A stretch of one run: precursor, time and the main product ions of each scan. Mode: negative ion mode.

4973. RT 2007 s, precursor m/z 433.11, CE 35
      M/Z        RA
   271.93       732
   271.01     10000
   269.07       347

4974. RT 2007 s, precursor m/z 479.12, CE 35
      M/Z        RA
   434.22       213
   433.01     10000

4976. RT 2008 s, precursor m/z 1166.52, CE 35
      M/Z        RA
  1120.27     10000

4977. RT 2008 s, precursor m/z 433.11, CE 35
      M/Z        RA
   272.06       609
   270.99     10000
   269.00       559

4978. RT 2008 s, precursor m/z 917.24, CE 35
      M/Z        RA
   755.05       510
   742.06      2971
   741.06     10000
   724.16       627
   723.07      1511

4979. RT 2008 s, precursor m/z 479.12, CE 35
      M/Z        RA
   432.95     10000

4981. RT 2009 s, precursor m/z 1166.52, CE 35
      M/Z        RA
  1120.19     10000

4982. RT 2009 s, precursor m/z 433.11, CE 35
      M/Z        RA
   271.99       434
   270.95     10000
   269.01       728

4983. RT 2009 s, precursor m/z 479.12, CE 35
      M/Z        RA
   433.05     10000

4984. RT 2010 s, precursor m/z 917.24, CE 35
      M/Z        RA
   756.11       220
   755.16       523
   742.09      3125
   741.13     10000
   724.11       496
   723.06      1566

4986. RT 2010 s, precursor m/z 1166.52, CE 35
      M/Z        RA
  1120.23     10000

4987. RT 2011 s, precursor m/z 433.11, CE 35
      M/Z        RA
   271.99       526
   270.97     10000
   269.03       953

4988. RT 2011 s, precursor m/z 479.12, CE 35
      M/Z        RA
   433.03     10000

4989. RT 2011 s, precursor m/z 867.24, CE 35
      M/Z        RA
   821.00       480
   819.92       329
   818.93       210
   741.08       253
   433.13      2700
   432.05      2920
   431.02     10000
   271.06      1461

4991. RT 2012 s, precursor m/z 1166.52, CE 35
      M/Z        RA
  1120.21     10000

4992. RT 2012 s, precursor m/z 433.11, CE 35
      M/Z        RA
   272.05       512
   271.04     10000
   269.05      1108

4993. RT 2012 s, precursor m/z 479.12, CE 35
      M/Z        RA
   432.98     10000

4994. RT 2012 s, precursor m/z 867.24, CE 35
      M/Z        RA
   432.98      3362
   432.05      4231
   431.00     10000
   271.14      1820
   270.47       394
   269.09       464

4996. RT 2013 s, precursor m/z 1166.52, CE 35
      M/Z        RA
  1120.26     10000

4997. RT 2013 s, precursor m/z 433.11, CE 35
      M/Z        RA
   271.98       521
   270.95     10000
   268.99      1493

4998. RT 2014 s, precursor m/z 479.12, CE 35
      M/Z        RA
   432.96     10000

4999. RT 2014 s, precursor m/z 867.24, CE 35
      M/Z        RA
   432.99      3672
   432.03      3572
   431.01     10000
   271.05      1876
   268.97       232

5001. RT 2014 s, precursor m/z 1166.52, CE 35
      M/Z        RA
  1120.18     10000

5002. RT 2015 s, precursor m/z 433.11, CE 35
      M/Z        RA
   310.98       253
   271.99       465
   270.97     10000
   269.03      1716

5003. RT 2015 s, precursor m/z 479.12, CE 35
      M/Z        RA
   433.01     10000

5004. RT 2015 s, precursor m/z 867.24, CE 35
      M/Z        RA
   433.05      3040
   432.04      3462
   431.00     10000
   271.12      1495
   268.96       414

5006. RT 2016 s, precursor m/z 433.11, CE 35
      M/Z        RA
   311.09       282
   271.99       555
   270.94     10000
   269.03      1505

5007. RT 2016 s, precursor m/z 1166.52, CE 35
      M/Z        RA
  1120.24     10000

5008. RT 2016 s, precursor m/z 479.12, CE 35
      M/Z        RA
   432.96     10000

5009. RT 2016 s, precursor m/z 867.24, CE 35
      M/Z        RA
   433.06      2021
   432.07      3542
   431.10     10000
   271.06      1011
   269.19       413

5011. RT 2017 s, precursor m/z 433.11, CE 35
      M/Z        RA
   311.03       225
   272.00       732
   270.99     10000
   269.02      1798

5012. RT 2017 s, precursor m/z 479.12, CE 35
      M/Z        RA
   432.98     10000

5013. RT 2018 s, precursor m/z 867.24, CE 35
      M/Z        RA
   433.04      3296
   432.07      3416
   431.02     10000
   271.17      1433
   269.06       253

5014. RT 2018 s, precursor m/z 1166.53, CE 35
      M/Z        RA
  1120.22     10000

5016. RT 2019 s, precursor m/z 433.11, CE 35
      M/Z        RA
   310.91       212
   272.02       705
   271.01     10000
   270.36       692
   269.00      1547

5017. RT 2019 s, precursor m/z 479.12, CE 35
      M/Z        RA
   433.00     10000

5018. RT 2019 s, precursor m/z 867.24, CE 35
      M/Z        RA
   433.04      3643
   432.01      3337
   431.06     10000
   270.99      1467
   269.06       382

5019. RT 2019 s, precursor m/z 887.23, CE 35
      M/Z        RA
   742.06      2930
   741.07     10000
   724.11       261
   723.11      1022

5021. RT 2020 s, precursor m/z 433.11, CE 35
      M/Z        RA
   271.98       540
   270.98     10000
   269.98       355
   269.02      1550

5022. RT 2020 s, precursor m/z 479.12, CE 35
      M/Z        RA
   433.01     10000

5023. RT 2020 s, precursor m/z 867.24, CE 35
      M/Z        RA
   433.04      3928
   432.08      3542
   431.09     10000
   271.05      1921
   269.09       327

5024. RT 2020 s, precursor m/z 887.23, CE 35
      M/Z        RA
   742.07      3000
   741.08     10000
   724.17       285
   722.99       972

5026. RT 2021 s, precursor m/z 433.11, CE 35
      M/Z        RA
   272.02       619
   271.02     10000
   270.33       554
   269.05      1080

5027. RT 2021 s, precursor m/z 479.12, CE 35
      M/Z        RA
   433.01     10000

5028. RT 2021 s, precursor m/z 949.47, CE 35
      M/Z        RA
   932.38       818
   931.26      1642
   914.24       397
   913.36       667
   788.35      4333
   787.34     10000
   770.37       389
   769.30       985
   752.40       900
   751.30      2856
   625.37       586
   607.41      1050
   589.26       259
   514.92       540

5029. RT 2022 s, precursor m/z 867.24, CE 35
      M/Z        RA
   433.02      5103
   432.02      3274
   431.04     10000
   271.10      2378
   269.14       349

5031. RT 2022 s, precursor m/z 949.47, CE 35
      M/Z        RA
   932.41       784
   931.37      1846
   914.19       334
   913.28       805
   788.42      3867
   787.32     10000
   770.27       432
   769.38       997
   752.45       980
   751.32      2515
   625.32       354
   608.16       286
   607.21       861
   571.14       204
   514.99       457

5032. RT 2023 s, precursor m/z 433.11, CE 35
      M/Z        RA
   271.93       511
   271.01     10000
   269.02      1030

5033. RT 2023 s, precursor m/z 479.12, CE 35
      M/Z        RA
   433.03     10000

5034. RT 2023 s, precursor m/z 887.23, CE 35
      M/Z        RA
   742.08      3162
   741.10     10000
   724.17       312
   723.12       983

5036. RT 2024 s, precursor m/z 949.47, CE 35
      M/Z        RA
   932.41       854
   931.37      1715
   914.31       370
   913.18       805
   788.32      4004
   787.29     10000
   770.40       507
   769.34      1023
   752.43      1000
   751.26      2233
   626.37       228
   625.40       397
   608.43       249
   607.39       762
   589.29       209
   514.86       551
   353.04       208

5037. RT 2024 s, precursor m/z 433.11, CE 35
      M/Z        RA
   272.09       707
   270.99     10000
   269.00       946

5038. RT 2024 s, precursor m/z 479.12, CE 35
      M/Z        RA
   432.99     10000

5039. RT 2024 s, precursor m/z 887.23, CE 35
      M/Z        RA
   742.07      2808
   741.05     10000
   724.16       391
   723.11       939

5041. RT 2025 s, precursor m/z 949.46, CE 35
      M/Z        RA
   932.26       870
   931.25      1575
   914.35       267
   913.31       811
   788.32      3384
   787.33     10000
   770.27       443
   769.35       910
   752.41      1120
   751.32      2568
   625.30       333
   608.28       307
   607.34       735
   571.35       212
   514.92       584

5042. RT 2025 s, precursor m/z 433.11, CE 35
      M/Z        RA
   271.98       608
   270.95     10000
   268.96       595

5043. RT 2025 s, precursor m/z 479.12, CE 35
      M/Z        RA
   432.99     10000

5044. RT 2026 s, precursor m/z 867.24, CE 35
      M/Z        RA
   668.23       201
   433.06      7300
   432.24      4231
   431.01     10000
   271.09      4111
   268.97       243

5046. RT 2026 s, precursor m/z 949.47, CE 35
      M/Z        RA
   932.44       550
   931.33      1509
   914.34       531
   913.22       646
   788.29      3879
   787.28     10000
   770.40       264
   769.35       918
   752.35       974
   751.22      2462
   625.26       271
   607.32       679
   589.17       224
   514.96       633

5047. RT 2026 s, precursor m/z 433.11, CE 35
      M/Z        RA
   271.99       679
   271.01     10000
   269.10       525

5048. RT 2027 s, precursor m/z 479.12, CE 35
      M/Z        RA
   433.09     10000

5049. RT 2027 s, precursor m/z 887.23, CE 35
      M/Z        RA
   742.04      3037
   741.06     10000
   724.13       262
   723.21       895

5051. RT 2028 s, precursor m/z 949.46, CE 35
      M/Z        RA
   932.31       757
   931.32      1812
   914.46       238
   913.29       842
   788.36      4187
   787.31     10000
   770.34       555
   769.32       889
   752.35       580
   751.26      2690
   625.34       460
   607.28       845
   571.20       210
   514.89      1107
   352.96       347

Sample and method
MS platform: Thermo Scientific LTQ FT
Accession: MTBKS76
